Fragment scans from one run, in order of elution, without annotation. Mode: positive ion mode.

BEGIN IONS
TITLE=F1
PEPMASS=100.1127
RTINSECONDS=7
100.109 100
83.084 91
55.056 96
53.042 4
END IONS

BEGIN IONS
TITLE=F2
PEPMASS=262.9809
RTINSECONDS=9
262.982 100
228.125 6
221.110 7
204.939 5
203.113 9
203.088 7
203.077 3
203.042 19
180.976 14
170.095 3
162.001 6
143.050 28
143.031 4
143.019 10
104.994 24
101.953 4
101.009 9
82.999 16
END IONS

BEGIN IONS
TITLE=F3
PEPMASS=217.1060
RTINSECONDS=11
200.129 10
200.095 15
199.027 6
182.116 10
175.978 23
173.074 11
158.006 79
157.970 10
157.010 16
156.975 15
155.064 14
118.084 10
115.959 9
100.072 6
98.972 100
74.929 11
59.060 7
55.053 6
END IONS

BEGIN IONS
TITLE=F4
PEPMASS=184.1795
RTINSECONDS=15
143.109 3
143.050 45
143.014 20
142.969 4
142.096 3
142.079 8
142.044 3
125.103 11
125.023 3
124.019 64
111.000 3
101.967 3
101.946 8
101.104 100
101.005 51
84.078 34
82.996 100
59.061 12
END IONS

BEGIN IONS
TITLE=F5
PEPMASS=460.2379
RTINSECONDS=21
443.254 8
443.235 14
443.196 100
443.130 59
425.262 10
425.197 7
425.116 7
400.212 8
397.191 37
367.184 9
323.159 12
279.133 9
235.107 17
191.083 13
147.058 15
133.079 10
103.035 35
89.057 7
END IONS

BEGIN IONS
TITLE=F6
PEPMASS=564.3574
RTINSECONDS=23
564.358 100
547.337 27
482.918 16
466.951 18
466.781 22
464.955 19
400.918 12
318.916 13
316.914 13
310.842 11
302.943 21
301.947 12
300.947 21
292.872 16
220.942 12
218.943 15
138.937 16
136.939 22
END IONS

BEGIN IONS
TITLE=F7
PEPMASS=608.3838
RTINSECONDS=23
608.386 100
591.363 11
591.336 17
526.904 17
526.226 27
510.936 38
510.252 21
510.227 16
464.943 11
346.930 36
332.886 11
330.955 37
316.916 21
294.874 17
292.870 14
234.918 14
166.950 26
136.939 22
END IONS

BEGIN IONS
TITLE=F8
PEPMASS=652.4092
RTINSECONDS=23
652.410 13
570.831 15
554.858 92
496.896 9
488.832 9
472.855 52
456.882 38
374.879 8
332.895 11
316.920 31
308.854 16
300.947 12
292.876 100
276.903 12
234.917 16
218.940 13
136.941 20
112.896 27
END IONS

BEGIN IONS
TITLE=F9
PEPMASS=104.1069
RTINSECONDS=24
104.104 100
60.081 29
59.899 1
59.072 2
58.065 20
END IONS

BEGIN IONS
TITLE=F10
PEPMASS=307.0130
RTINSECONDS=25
307.013 100
290.154 2
247.063 2
230.086 1
230.077 1
225.093 3
225.051 1
224.992 1
209.001 1
208.976 2
167.084 2
166.950 1
161.096 1
136.939 2
112.895 1
END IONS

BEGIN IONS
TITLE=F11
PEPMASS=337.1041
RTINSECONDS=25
337.103 100
292.884 1
277.023 1
276.892 1
255.100 2
254.983 1
239.104 1
239.064 1
238.914 9
238.200 1
236.915 11
202.972 1
176.878 1
173.056 1
172.910 1
140.936 4
138.939 13
136.942 4
END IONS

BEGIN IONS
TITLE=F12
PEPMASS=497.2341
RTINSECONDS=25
497.234 100
414.896 2
398.922 8
332.894 6
317.058 1
316.919 29
300.946 7
234.917 11
218.942 16
136.940 26
END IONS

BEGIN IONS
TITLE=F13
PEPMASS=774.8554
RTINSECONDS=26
774.852 100
677.049 8
676.908 9
676.872 21
610.847 12
594.876 50
578.900 49
496.900 54
480.930 16
425.142 7
414.896 22
398.924 20
332.897 19
316.920 55
300.944 18
234.916 24
218.943 19
136.939 13
END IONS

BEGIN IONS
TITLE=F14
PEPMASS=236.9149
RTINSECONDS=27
236.912 40
194.095 47
193.088 13
192.079 13
179.072 7
176.874 17
165.068 5
138.938 100
136.940 46
END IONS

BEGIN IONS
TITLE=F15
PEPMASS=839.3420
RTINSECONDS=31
839.336 13
453.165 100
425.135 38
END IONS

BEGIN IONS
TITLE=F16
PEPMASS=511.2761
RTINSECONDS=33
511.278 100
494.217 5
475.338 3
453.166 85
451.084 7
437.199 23
97.077 48
END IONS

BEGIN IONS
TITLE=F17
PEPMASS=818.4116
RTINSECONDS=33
818.410 22
432.237 45
415.211 100
404.206 15
387.180 27
281.138 6
135.081 3
119.086 11
END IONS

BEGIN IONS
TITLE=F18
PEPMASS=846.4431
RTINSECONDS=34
846.437 17
432.236 49
415.209 100
397.201 5
295.118 5
281.138 14
135.080 6
119.086 14
END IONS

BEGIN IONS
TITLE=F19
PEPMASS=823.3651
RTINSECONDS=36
823.364 30
437.194 100
409.162 21
END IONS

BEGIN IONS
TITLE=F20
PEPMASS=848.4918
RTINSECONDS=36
434.244 34
433.241 47
432.237 33
417.218 69
416.215 100
415.211 72
282.142 5
281.138 7
135.081 5
120.090 7
119.086 16
END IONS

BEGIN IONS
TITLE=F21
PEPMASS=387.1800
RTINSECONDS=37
387.184 100
369.209 3
369.170 2
331.129 42
281.098 2
275.062 3
267.123 5
231.077 2
219.135 1
175.016 12
173.127 2
133.064 2
121.065 9
119.050 2
105.071 48
102.127 2
93.073 2
END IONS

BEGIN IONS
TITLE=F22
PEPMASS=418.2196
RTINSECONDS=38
418.218 100
401.200 6
383.218 2
365.312 2
298.127 2
267.129 2
137.090 3
136.084 3
135.083 5
134.068 3
133.064 1
122.095 3
121.094 12
120.090 44
119.086 45
118.078 2
115.056 1
104.068 1
END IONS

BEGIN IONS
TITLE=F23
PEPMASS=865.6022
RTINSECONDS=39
455.184 7
453.167 100
451.327 5
451.307 6
451.273 11
451.239 10
451.208 27
451.158 34
437.190 49
434.241 5
433.236 13
432.239 12
418.216 10
417.228 5
417.216 16
416.212 18
415.214 26
119.086 4
END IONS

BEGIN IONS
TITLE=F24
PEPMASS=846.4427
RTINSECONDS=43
846.437 12
432.237 40
415.210 100
397.201 4
295.118 4
281.139 12
135.081 5
119.086 11
END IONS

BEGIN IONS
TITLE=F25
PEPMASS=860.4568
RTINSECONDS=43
860.453 35
474.274 8
473.263 4
446.255 53
445.247 4
432.237 22
429.227 100
415.211 48
281.139 4
133.102 4
119.086 10
END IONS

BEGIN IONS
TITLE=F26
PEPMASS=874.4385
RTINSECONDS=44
874.435 27
460.258 100
443.206 81
432.238 13
415.212 56
281.139 3
119.086 12
END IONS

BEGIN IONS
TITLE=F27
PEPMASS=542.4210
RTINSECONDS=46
542.426 100
525.395 32
525.250 5
525.187 5
525.167 5
507.388 12
507.364 6
489.139 8
469.120 8
413.056 4
375.307 5
327.202 44
283.172 5
239.152 7
195.117 5
133.086 11
119.084 4
100.115 5
END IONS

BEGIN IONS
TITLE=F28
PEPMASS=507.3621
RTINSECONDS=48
507.365 100
490.348 3
490.225 2
489.364 2
472.352 2
472.248 2
453.347 2
451.163 41
447.262 2
433.159 2
395.101 7
387.197 3
369.171 1
339.248 7
337.244 2
331.133 10
223.134 2
111.095 3
END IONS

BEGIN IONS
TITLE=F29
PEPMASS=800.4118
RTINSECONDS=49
800.409 23
432.238 30
415.212 100
397.200 3
386.208 28
369.183 53
313.120 11
281.139 6
119.086 9
END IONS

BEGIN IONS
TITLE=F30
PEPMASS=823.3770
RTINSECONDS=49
823.380 55
455.170 4
453.164 3
439.200 8
438.196 11
437.194 100
409.170 35
408.188 7
407.183 5
END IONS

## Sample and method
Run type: pooled QC
Method: positive mode
Dataset: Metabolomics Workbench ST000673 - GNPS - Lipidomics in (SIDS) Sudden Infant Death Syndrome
